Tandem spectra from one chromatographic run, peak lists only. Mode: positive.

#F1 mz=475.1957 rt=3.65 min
     Mass        RA
   70.065         3
   72.081         3
   79.054         3
   86.096        17
  110.044         3
  132.099         3
  184.074       100
  216.094         3
  265.258         4
  375.148         3
  475.190        85

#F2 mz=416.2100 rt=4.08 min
     Mass        RA
  138.183         8
  154.038         7
  390.052         7
  398.201        29
  416.213       100

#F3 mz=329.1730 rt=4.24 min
     Mass        RA
   65.967         5
   74.016         5
   79.054         6
  104.107        10
  164.931         6
  184.074        14
  209.911         6
  231.100         7
  233.928         6
  251.991         6
  295.171         7
  308.288         6
  329.173       100

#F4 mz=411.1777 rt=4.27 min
     Mass        RA
   61.066         3
   65.044         2
   71.086         3
   79.054         3
  146.002         3
  184.075         6
  411.179       100

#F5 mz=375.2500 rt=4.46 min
     Mass        RA
   55.055        22
   67.055        33
   69.070        21
   71.086        30
   79.054        26
   91.054        35
   93.070        21
  105.070        33
  117.070        34
  119.085        35
  129.070        36
  131.086        32
  133.065        27
  143.086        22
  175.113        20
  181.101        22
  187.113        23
  276.927        20
  283.204        39
  301.216        27
  339.193        21
  375.255       100

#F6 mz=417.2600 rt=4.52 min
     Mass        RA
   67.055        63
   79.054        63
   81.070        79
   91.055       100
   97.065        43
  105.070        85
  107.086        83
  117.070        47
  119.085        62
  129.070        72
  131.086        68
  133.102        49
  140.880        45
  143.086        47
  145.102        73
  155.086        42
  157.101        61
  169.101        51
  171.117        52
  253.159        49
  306.901        41
  325.214        58

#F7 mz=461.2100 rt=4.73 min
     Mass        RA
   56.033         4
  104.107         6
  137.046         9
  184.074        11
  251.779         6
  425.267         5
  461.205       100

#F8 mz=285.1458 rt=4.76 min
     Mass        RA
   81.070        14
   83.014         6
   91.054         7
  105.070        11
  109.065        25
  112.849         6
  131.085         7
  219.980         7
  285.146       100

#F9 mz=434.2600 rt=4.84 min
     Mass        RA
   55.018         9
   57.034        10
   67.055        12
   81.070        22
   86.096         9
   93.070        13
   95.086        11
  105.070        10
  107.085        12
  129.898         9
  131.086        13
  184.073        12
  434.263       100

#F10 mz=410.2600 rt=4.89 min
     Mass        RA
   55.018         7
   55.077         5
   67.055        10
   69.070         7
   71.086         7
   81.070        11
   93.070        10
   95.086         6
  104.114         6
  105.070         6
  117.070         6
  119.108         7
  121.065         6
  129.054         9
  131.086         7
  151.112         7
  184.073         8
  192.993         6
  410.259       100

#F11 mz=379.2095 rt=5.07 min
     Mass        RA
   59.074         5
   66.913         5
   71.086         6
   99.080         6
  108.954         7
  111.044         7
  129.055         9
  131.086         7
  379.209       100

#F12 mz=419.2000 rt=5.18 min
     Mass        RA
   81.070         6
  362.965         6
  400.250         6
  419.203       100

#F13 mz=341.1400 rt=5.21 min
     Mass        RA
   67.054         5
   69.064         4
   93.070        10
  107.085         6
  129.070         5
  131.086         8
  155.086         5
  169.101         6
  323.199         8
  341.137       100

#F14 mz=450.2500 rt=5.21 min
     Mass        RA
   75.998         1
  100.075         1
  177.863         1
  184.073         3
  239.089         8
  267.119         2
  269.101        13
  270.103         2
  321.167         4
  450.254       100

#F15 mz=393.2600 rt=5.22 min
     Mass        RA
   67.055        25
   71.086        24
   79.054        18
   81.070        26
   91.054        20
   93.070        16
   99.080        19
  105.070        20
  109.065        18
  117.070        16
  119.086        25
  123.080        16
  131.085        22
  135.080        16
  145.101        17
  147.081        15
  149.095        18
  184.074        21
  188.070        14
  283.203        16
  301.213        28
  393.263       100

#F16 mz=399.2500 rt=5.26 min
     Mass        RA
   67.055        55
   69.070        41
   79.054        54
   81.070       100
   87.124        44
   91.054        58
  105.070        62
  119.086        49
  131.086        49
  147.079        42
  184.073        44
  307.205        84
  384.233        51
  390.176        48
  399.254        80

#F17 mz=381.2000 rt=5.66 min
     Mass        RA
   81.070        73
   95.086        67
  184.074       100
  209.115        66
  363.212        81

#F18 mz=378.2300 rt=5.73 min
     Mass        RA
   57.034         5
   67.055        10
   69.070         8
   71.086        10
   81.070         9
   93.070        14
   95.086        12
   99.081        17
  107.084         7
  109.101         8
  119.086        14
  131.086         8
  133.102         8
  184.074         9
  198.795         8
  217.124         9
  249.941         8
  378.232       100

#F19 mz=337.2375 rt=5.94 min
     Mass        RA
   55.055        27
   67.055        53
   69.070        62
   79.054        32
   81.070       100
   83.086        28
   91.054        27
   93.070        48
   95.049        12
   95.086        71
   97.101        12
  105.070        32
  107.085        23
  109.101        33
  119.085        25
  129.055        48
  133.101        35
  147.117        47
  151.112        40
  217.195        32
  263.200        19
  337.235        70

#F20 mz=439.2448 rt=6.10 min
     Mass        RA
   86.096         2
  184.074        11
  189.006         1
  214.064         1
  240.099         2
  262.174         1
  283.283         1
  312.075         1
  321.781         1
  340.945         1
  439.246       100

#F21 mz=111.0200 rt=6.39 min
     Mass        RA
   70.942         3
   77.999         4
   78.999         4
   87.004        17
   88.004       100
   89.002        21
   97.010        33
   98.007         6

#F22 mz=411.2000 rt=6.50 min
     Mass        RA
   56.965        16
   84.960        39
  184.074        21
  211.065         6
  215.096         7
  243.090        39
  257.106        22
  261.100         6
  271.085        17
  283.122         7
  285.100         9
  315.163         7
  333.174        66
  335.189         6
  347.190        25
  351.184        68
  353.200         8
  363.187         6
  365.200       100
  369.199         6
  383.213        30
  393.195        87

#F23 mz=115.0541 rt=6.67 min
     Mass        RA
   57.935        10
   71.029         4
   72.937        12
   73.930         3
   73.938         3
   74.938       100
   90.948         3
   92.948        35
  110.959         3
  115.054        12

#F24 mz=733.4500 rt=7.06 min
     Mass        RA
   60.081         3
   86.097        14
  125.000         5
  184.073       100
  185.077        11

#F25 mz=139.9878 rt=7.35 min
     Mass        RA
   56.965         3
   57.935        17
   74.097         6
   98.961        10
  116.972       100
  139.988         5

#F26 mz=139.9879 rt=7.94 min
     Mass        RA
   57.935        18
   74.097        12
   98.961        11
  116.972       100
  139.988         5

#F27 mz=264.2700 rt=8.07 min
     Mass        RA
   50.046         5
   67.055        14
   81.070        12
   83.086        10
   95.086        11
  109.100         9
  146.835         8
  183.793         7
  264.269       100

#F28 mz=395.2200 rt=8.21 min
     Mass        RA
  116.972        37
  116.984        25
  131.000        19
  143.000        13
  145.016        24
  157.016        14
  158.995        33
  170.995        25
  173.011        61
  174.990        70
  177.006        33
  181.052        14
  185.011        21
  187.026        20
  189.006        61
  195.068        14
  199.026        13
  203.021        20
  209.084        18
  313.167        60
  331.178       100
  349.189        43

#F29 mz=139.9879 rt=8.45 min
     Mass        RA
   57.935        18
   74.097        10
   98.961        10
  116.972       100
  139.988         5

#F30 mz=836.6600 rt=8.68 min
     Mass        RA
   60.081         3
   86.097        15
   87.100         2
  125.000         6
  184.074       100
  185.077        16
  186.078         4

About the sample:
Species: Mus musculus
MS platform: Q Exactive
Preparation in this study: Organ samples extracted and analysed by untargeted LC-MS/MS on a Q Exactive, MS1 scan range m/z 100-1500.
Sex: female
Material: heart
Title: ABX 3D Mouse Plates 22-28
